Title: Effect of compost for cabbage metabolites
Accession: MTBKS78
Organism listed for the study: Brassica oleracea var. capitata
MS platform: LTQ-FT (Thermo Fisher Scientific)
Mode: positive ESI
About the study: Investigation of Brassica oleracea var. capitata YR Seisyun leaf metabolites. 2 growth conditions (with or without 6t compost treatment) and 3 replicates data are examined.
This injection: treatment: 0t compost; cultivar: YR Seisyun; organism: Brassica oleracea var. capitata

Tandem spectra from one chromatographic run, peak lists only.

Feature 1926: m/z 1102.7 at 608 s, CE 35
m/z (Th) | Abund
665.3 | 100
666.3 | 97
1084.7 | 42
648.3 | 28
647.2 | 26
1044.4 | 26
485.4 | 20
486.3 | 19
1083.7 | 17
892.4 | 10
989.4 | 9
607.4 | 9
893.3 | 9
971.5 | 8

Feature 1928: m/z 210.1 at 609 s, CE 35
m/z (Th) | Abund
193.0 | 100
175.0 | 5

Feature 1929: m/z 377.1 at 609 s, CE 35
m/z (Th) | Abund
309.0 | 100
308.0 | 30

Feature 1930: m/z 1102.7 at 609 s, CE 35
m/z (Th) | Abund
665.2 | 100
666.3 | 88
1084.7 | 33
485.2 | 30
648.4 | 27
647.3 | 25
486.2 | 23
1083.8 | 19
1044.5 | 19
892.2 | 15
607.3 | 13
608.4 | 9
1043.3 | 9
971.5 | 7

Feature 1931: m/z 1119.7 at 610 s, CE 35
m/z (Th) | Abund
668.1 | 100
1092.0 | 69
1075.5 | 55
422.4 | 45

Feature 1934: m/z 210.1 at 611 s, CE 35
m/z (Th) | Abund
192.9 | 100
175.0 | 5

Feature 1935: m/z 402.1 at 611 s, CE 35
m/z (Th) | Abund
305.9 | 100
384.0 | 46
355.7 | 39
385.1 | 37
195.2 | 34
226.1 | 24
335.4 | 22
273.7 | 13
288.3 | 12
222.2 | 11
356.3 | 11
238.4 | 9
304.1 | 9
370.2 | 7

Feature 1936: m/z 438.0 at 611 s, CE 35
m/z (Th) | Abund
394.0 | 100
419.8 | 6

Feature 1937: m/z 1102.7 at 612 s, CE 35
m/z (Th) | Abund
665.3 | 100
666.3 | 100
1084.7 | 45
1044.4 | 41
648.3 | 30
647.4 | 28
485.3 | 25
486.2 | 22
892.4 | 12
339.1 | 11
607.2 | 11
1043.5 | 10
1074.5 | 10
1083.5 | 10

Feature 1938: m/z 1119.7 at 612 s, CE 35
m/z (Th) | Abund
1009.0 | 100
431.5 | 70
649.4 | 38

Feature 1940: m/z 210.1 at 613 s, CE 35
m/z (Th) | Abund
193.0 | 100
175.1 | 6

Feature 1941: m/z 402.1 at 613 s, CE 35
m/z (Th) | Abund
151.2 | 100
250.0 | 84
384.2 | 57
240.1 | 53
286.9 | 47
340.1 | 32
382.9 | 30
190.3 | 24
249.0 | 22
374.3 | 20
385.0 | 16
273.2 | 15
170.3 | 13

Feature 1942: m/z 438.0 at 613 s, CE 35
m/z (Th) | Abund
393.9 | 100
419.8 | 5

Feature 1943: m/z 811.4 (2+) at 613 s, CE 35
m/z (Th) | Abund
736.7 | 100
680.1 | 45
737.4 | 22
788.2 | 20
1165.6 | 14
1164.5 | 13
681.0 | 12
666.1 | 11
723.1 | 9
1065.5 | 7
793.3 | 7
722.5 | 6
794.2 | 5
1221.6 | 5

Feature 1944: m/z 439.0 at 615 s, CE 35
m/z (Th) | Abund
420.9 | 100
395.0 | 21
403.0 | 11
332.9 | 9
376.9 | 5

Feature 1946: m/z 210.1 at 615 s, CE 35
m/z (Th) | Abund
193.0 | 100
175.0 | 6

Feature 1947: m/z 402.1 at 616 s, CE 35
m/z (Th) | Abund
358.2 | 100
296.1 | 96
374.2 | 61
312.1 | 60
384.2 | 59
190.3 | 58
313.2 | 52
330.1 | 39
174.9 | 35
195.1 | 27
260.8 | 25
372.8 | 22
151.3 | 10

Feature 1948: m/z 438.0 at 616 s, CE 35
m/z (Th) | Abund
394.0 | 100
420.0 | 5

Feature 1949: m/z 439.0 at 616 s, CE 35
m/z (Th) | Abund
420.9 | 100
395.0 | 23
403.1 | 11
333.1 | 10
377.0 | 5
393.9 | 5

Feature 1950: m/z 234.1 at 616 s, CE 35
m/z (Th) | Abund
216.0 | 100
190.1 | 38
206.2 | 37
198.1 | 22
100.2 | 19
217.1 | 16
116.9 | 15
202.1 | 14
146.3 | 14
193.2 | 13
176.3 | 13
214.9 | 11
108.2 | 10
188.1 | 10

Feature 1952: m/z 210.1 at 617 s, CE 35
m/z (Th) | Abund
192.9 | 100
175.0 | 6

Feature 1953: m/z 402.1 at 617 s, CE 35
m/z (Th) | Abund
305.6 | 100
348.3 | 77
356.1 | 53
208.1 | 46
322.1 | 35
385.7 | 17
320.0 | 10

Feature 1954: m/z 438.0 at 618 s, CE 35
m/z (Th) | Abund
394.0 | 100
420.0 | 5

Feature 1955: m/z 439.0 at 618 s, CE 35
m/z (Th) | Abund
420.9 | 100
394.9 | 29
403.0 | 11
332.9 | 9
377.0 | 6

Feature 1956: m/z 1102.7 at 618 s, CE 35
m/z (Th) | Abund
665.2 | 100
666.3 | 41
647.3 | 26
1084.6 | 24
485.3 | 20
1083.6 | 19
1043.5 | 14
892.5 | 14
486.3 | 13
648.4 | 13
607.3 | 12
1044.5 | 11
339.2 | 9
891.6 | 6

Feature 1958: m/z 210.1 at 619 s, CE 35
m/z (Th) | Abund
192.9 | 100
175.0 | 6

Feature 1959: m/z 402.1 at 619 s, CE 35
m/z (Th) | Abund
384.2 | 100
313.3 | 90
386.3 | 86
385.1 | 60
190.5 | 53
252.0 | 42
240.1 | 34
263.4 | 33
364.1 | 29
366.0 | 28
161.1 | 27
338.1 | 26
204.9 | 22
163.3 | 19

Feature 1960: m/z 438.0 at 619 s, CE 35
m/z (Th) | Abund
394.0 | 100
419.9 | 6

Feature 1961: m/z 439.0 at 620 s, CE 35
m/z (Th) | Abund
420.9 | 100
395.1 | 20
402.9 | 9
333.0 | 9
377.0 | 5
394.1 | 4

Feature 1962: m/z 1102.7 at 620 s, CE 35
m/z (Th) | Abund
665.2 | 100
666.3 | 63
1084.6 | 40
647.3 | 32
485.3 | 25
1044.5 | 23
486.3 | 20
648.3 | 19
1083.6 | 18
1043.3 | 12
892.3 | 11
607.2 | 10
971.4 | 10
608.3 | 9

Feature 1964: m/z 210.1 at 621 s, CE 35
m/z (Th) | Abund
192.9 | 100
175.1 | 6

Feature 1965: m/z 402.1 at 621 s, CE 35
m/z (Th) | Abund
384.0 | 100
386.1 | 53
385.4 | 34
361.5 | 21
267.9 | 15
240.1 | 13
210.0 | 11
339.6 | 8

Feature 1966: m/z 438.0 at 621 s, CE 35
m/z (Th) | Abund
393.9 | 100
420.0 | 6

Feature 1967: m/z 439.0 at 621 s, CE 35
m/z (Th) | Abund
420.9 | 100
395.0 | 21
403.0 | 10
333.0 | 9
376.9 | 5
305.0 | 4

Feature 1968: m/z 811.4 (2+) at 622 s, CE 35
m/z (Th) | Abund
736.6 | 100
680.5 | 28
679.8 | 22
737.5 | 21
788.2 | 18
722.7 | 14
1164.6 | 13
1165.6 | 10
666.5 | 8
665.9 | 7
1221.6 | 7
1065.5 | 7
801.7 | 6
793.1 | 6

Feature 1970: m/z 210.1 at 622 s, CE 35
m/z (Th) | Abund
193.0 | 100
175.0 | 5

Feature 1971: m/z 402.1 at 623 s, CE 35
m/z (Th) | Abund
383.6 | 100
387.0 | 56
358.1 | 33
300.4 | 30
195.2 | 27
241.9 | 22
287.3 | 19
202.2 | 18
286.0 | 14
301.1 | 12
205.4 | 7
303.9 | 6

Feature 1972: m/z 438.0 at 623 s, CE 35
m/z (Th) | Abund
393.9 | 100
419.9 | 8

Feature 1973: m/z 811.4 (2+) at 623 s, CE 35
m/z (Th) | Abund
736.6 | 100
680.1 | 47
788.1 | 18
1164.5 | 16
737.5 | 15
666.1 | 12
1065.5 | 9
680.9 | 8
1165.6 | 8
723.1 | 7
722.4 | 7
793.7 | 6
1221.6 | 5
1222.6 | 4

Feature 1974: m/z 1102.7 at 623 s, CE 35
m/z (Th) | Abund
665.3 | 100
666.3 | 57
647.2 | 32
1084.5 | 32
485.3 | 23
1083.5 | 21
648.4 | 19
1043.5 | 17
486.3 | 15
1044.5 | 13
892.5 | 11
607.3 | 11
339.2 | 10
891.5 | 8

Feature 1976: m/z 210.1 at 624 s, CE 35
m/z (Th) | Abund
192.9 | 100
175.0 | 7

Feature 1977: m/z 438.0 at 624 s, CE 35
m/z (Th) | Abund
393.9 | 100
419.9 | 7

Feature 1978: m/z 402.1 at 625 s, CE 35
m/z (Th) | Abund
384.0 | 100
353.4 | 55
386.1 | 43
393.8 | 40
287.1 | 34
288.0 | 25
312.5 | 23
290.3 | 20
240.3 | 19
205.1 | 18
226.0 | 18
358.1 | 16
327.4 | 15
317.7 | 13

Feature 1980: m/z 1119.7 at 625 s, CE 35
m/z (Th) | Abund
651.0 | 100

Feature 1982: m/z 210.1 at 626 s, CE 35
m/z (Th) | Abund
192.9 | 100
175.0 | 5

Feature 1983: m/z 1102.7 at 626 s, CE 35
m/z (Th) | Abund
665.3 | 100
666.3 | 45
1084.7 | 33
647.3 | 31
485.3 | 24
1083.5 | 22
648.3 | 16
486.3 | 16
892.4 | 15
607.2 | 12
1043.4 | 11
1044.4 | 10
339.1 | 7
891.6 | 7

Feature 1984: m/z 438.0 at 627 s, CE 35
m/z (Th) | Abund
393.9 | 100
420.0 | 7

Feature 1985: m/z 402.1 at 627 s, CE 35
m/z (Th) | Abund
384.2 | 100
296.0 | 19
181.2 | 13
268.5 | 9
360.2 | 6
252.1 | 5

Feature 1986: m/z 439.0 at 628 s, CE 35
m/z (Th) | Abund
420.9 | 100
395.0 | 15
403.0 | 11
332.9 | 8
377.0 | 6

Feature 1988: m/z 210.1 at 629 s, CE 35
m/z (Th) | Abund
193.0 | 100
175.0 | 6

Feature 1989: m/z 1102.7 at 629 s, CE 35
m/z (Th) | Abund
665.3 | 100
666.3 | 37
647.3 | 27
485.3 | 23
1084.5 | 22
1083.5 | 20
486.3 | 15
1043.4 | 15
648.4 | 13
607.3 | 11
1044.4 | 10
891.5 | 9
892.4 | 7
339.2 | 6

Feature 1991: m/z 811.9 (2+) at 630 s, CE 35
m/z (Th) | Abund
736.8 | 100
737.5 | 47
680.2 | 44
681.0 | 22
1165.6 | 19
788.4 | 14
666.6 | 12
722.9 | 12
802.2 | 8
789.1 | 7
1164.6 | 7
1166.5 | 7
1066.4 | 7
723.7 | 6

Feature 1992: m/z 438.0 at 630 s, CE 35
m/z (Th) | Abund
394.0 | 100
419.9 | 10

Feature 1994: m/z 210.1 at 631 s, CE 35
m/z (Th) | Abund
193.0 | 100
175.0 | 6

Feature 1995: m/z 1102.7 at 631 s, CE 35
m/z (Th) | Abund
665.3 | 100
666.3 | 71
1084.6 | 41
648.3 | 29
647.3 | 28
1044.5 | 28
485.4 | 17
486.3 | 16
1083.7 | 15
607.3 | 14
892.4 | 13
1043.5 | 9
339.2 | 9
608.4 | 8

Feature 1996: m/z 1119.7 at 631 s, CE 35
m/z (Th) | Abund
1000.7 | 100
620.3 | 37
1034.0 | 34

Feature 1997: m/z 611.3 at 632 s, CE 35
m/z (Th) | Abund
449.2 | 100
398.3 | 95
397.4 | 50
448.2 | 41
578.3 | 34
450.2 | 20
399.3 | 17
195.1 | 15
437.2 | 13
366.2 | 13
369.3 | 10
579.3 | 8
436.3 | 7
196.2 | 7

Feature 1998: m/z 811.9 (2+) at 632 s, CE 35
m/z (Th) | Abund
737.0 | 100
680.3 | 36
788.5 | 20
681.0 | 19
1165.5 | 13
722.8 | 12
666.6 | 9
738.0 | 9
794.0 | 8
1166.6 | 7
1164.5 | 6
802.2 | 6
1066.5 | 6
723.6 | 5

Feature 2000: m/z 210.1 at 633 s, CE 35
m/z (Th) | Abund
192.9 | 100
175.1 | 6

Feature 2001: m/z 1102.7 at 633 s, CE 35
m/z (Th) | Abund
665.3 | 100
666.3 | 58
1084.6 | 28
647.3 | 27
485.2 | 24
1083.6 | 21
648.3 | 18
1043.4 | 18
486.2 | 18
1044.4 | 14
892.4 | 11
607.2 | 10
971.5 | 8
339.2 | 8

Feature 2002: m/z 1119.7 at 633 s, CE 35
m/z (Th) | Abund
1101.7 | 100
1075.6 | 47

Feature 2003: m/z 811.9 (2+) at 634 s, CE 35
m/z (Th) | Abund
736.8 | 100
737.5 | 55
680.3 | 45
788.6 | 27
681.0 | 23
723.1 | 18
1165.6 | 15
666.2 | 12
1164.7 | 10
793.7 | 9
1066.5 | 9
1166.6 | 8
802.3 | 8
667.0 | 6

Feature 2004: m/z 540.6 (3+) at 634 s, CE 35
m/z (Th) | Abund
736.6 | 100
491.3 | 10
509.5 | 10
524.9 | 7

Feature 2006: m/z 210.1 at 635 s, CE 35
m/z (Th) | Abund
192.9 | 100
174.9 | 7

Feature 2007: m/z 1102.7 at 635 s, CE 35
m/z (Th) | Abund
665.2 | 100
666.3 | 75
647.3 | 29
1084.6 | 26
485.3 | 23
648.3 | 23
1083.8 | 22
486.3 | 20
1044.4 | 17
892.3 | 16
1043.4 | 13
607.3 | 12
971.5 | 8
891.3 | 7

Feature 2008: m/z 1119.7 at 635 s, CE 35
m/z (Th) | Abund
681.3 | 100
486.6 | 96

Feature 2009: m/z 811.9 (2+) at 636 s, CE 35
m/z (Th) | Abund
736.8 | 100
737.5 | 59
680.3 | 51
681.1 | 22
1165.6 | 17
788.3 | 15
722.8 | 12
788.9 | 12
666.3 | 12
793.7 | 10
802.2 | 9
1166.5 | 9
1066.5 | 8
1164.6 | 8

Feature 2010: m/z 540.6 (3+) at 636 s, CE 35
m/z (Th) | Abund
736.4 | 100
491.3 | 56
522.7 | 40
496.8 | 30
489.5 | 21
747.1 | 16
326.4 | 14
523.6 | 11
679.6 | 10
409.2 | 10
347.4 | 9
378.3 | 9
495.2 | 7
682.5 | 5

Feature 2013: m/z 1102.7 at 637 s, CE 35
m/z (Th) | Abund
665.2 | 100
666.3 | 65
1084.7 | 43
648.3 | 28
647.2 | 27
485.3 | 24
1044.4 | 21
486.3 | 19
1083.6 | 14
892.4 | 13
607.3 | 12
339.2 | 11
1043.4 | 9
971.5 | 8

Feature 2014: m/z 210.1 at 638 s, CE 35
m/z (Th) | Abund
192.9 | 100
175.1 | 6

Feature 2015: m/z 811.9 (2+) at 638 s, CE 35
m/z (Th) | Abund
737.0 | 100
680.2 | 36
681.0 | 16
723.0 | 14
1165.5 | 13
788.3 | 12
666.4 | 12
738.0 | 8
794.1 | 7
789.1 | 7
1066.5 | 6
1164.5 | 6
1166.5 | 6
802.1 | 6

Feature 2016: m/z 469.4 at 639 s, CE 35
m/z (Th) | Abund
451.0 | 100
427.7 | 72
433.0 | 58
364.8 | 56
316.2 | 56
378.6 | 55
333.2 | 47
298.1 | 44
387.0 | 43
394.2 | 37
379.5 | 34
340.2 | 27
187.3 | 27
283.1 | 27

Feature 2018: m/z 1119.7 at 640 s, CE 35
m/z (Th) | Abund
896.5 | 100

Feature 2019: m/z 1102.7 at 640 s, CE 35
m/z (Th) | Abund
666.3 | 100
665.3 | 95
1084.6 | 54
648.3 | 35
647.2 | 33
1044.5 | 29
486.2 | 23
485.3 | 23
892.5 | 13
1083.5 | 12
607.3 | 9
971.6 | 9
339.3 | 8
608.3 | 8

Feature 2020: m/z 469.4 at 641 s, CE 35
m/z (Th) | Abund
394.1 | 100
360.8 | 95
340.2 | 79
452.0 | 64
357.7 | 46
223.2 | 46
422.0 | 40
450.9 | 40
428.4 | 36
372.3 | 36
321.2 | 31
425.1 | 29
284.4 | 28
365.7 | 27

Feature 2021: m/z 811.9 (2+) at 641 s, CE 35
m/z (Th) | Abund
736.8 | 100
680.4 | 80
737.6 | 61
1165.6 | 23
788.6 | 22
666.5 | 17
722.9 | 13
793.6 | 11
802.2 | 11
1164.6 | 9
1222.6 | 9
1166.6 | 8
1066.5 | 8
681.4 | 7

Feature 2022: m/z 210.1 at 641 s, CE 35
m/z (Th) | Abund
193.0 | 100
174.9 | 6

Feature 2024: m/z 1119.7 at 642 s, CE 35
m/z (Th) | Abund
665.6 | 100
1101.5 | 95
1076.4 | 94
437.5 | 22
962.5 | 19

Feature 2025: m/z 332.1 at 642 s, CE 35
m/z (Th) | Abund
314.2 | 100
170.1 | 8
152.2 | 6

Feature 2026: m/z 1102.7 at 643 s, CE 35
m/z (Th) | Abund
665.3 | 100
666.3 | 95
647.2 | 33
1084.8 | 30
1044.4 | 26
648.3 | 25
486.3 | 23
1084.0 | 21
485.2 | 19
892.3 | 12
971.5 | 10
607.3 | 10
487.3 | 9
608.5 | 7

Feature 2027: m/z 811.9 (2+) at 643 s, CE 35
m/z (Th) | Abund
736.9 | 100
680.3 | 49
737.6 | 39
788.6 | 28
681.0 | 19
1165.6 | 18
666.3 | 12
722.8 | 11
793.7 | 11
1166.5 | 9
1066.5 | 9
1164.7 | 9
802.2 | 8
1222.6 | 8

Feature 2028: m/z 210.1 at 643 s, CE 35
m/z (Th) | Abund
192.9 | 100
175.0 | 7

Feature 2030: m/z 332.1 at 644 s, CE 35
m/z (Th) | Abund
314.2 | 100
170.2 | 9
152.1 | 7

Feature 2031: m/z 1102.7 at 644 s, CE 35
m/z (Th) | Abund
665.3 | 100
666.3 | 75
1084.6 | 40
647.3 | 32
1044.4 | 24
648.3 | 23
486.2 | 19
485.2 | 18
1083.8 | 18
891.5 | 12
971.4 | 8
607.3 | 8
1043.4 | 8
892.4 | 7

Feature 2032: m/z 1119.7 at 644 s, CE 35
m/z (Th) | Abund
1069.4 | 100
796.3 | 76

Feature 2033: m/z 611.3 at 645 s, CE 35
m/z (Th) | Abund
398.3 | 100
449.2 | 98
397.3 | 44
448.2 | 42
578.2 | 35
450.2 | 18
399.3 | 16
437.2 | 14
195.2 | 13
366.2 | 13
369.2 | 9
579.3 | 7
368.2 | 7
365.2 | 7

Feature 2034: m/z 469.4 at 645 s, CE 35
m/z (Th) | Abund
394.0 | 100
450.8 | 82
425.0 | 31
340.1 | 30
415.4 | 29
460.8 | 25
376.9 | 24
242.3 | 20
452.4 | 19
407.1 | 18
238.4 | 17
295.2 | 14
376.1 | 13
375.3 | 10

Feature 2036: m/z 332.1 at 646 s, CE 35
m/z (Th) | Abund
314.2 | 100
170.1 | 9
152.1 | 7

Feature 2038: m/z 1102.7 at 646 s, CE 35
m/z (Th) | Abund
665.2 | 100
666.3 | 44
1084.6 | 26
647.3 | 26
1083.6 | 17
485.3 | 17
486.3 | 15
648.4 | 14
1044.4 | 13
1043.4 | 12
892.4 | 11
607.3 | 8
970.4 | 6
339.2 | 6

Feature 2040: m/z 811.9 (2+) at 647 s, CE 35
m/z (Th) | Abund
736.9 | 100
680.2 | 49
737.6 | 36
681.0 | 20
1165.5 | 16
788.3 | 15
666.3 | 13
722.9 | 12
793.7 | 10
789.0 | 10
1166.5 | 8
1066.5 | 7
802.2 | 7
1164.6 | 7

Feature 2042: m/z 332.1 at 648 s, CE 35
m/z (Th) | Abund
314.2 | 100
170.2 | 9
152.2 | 7
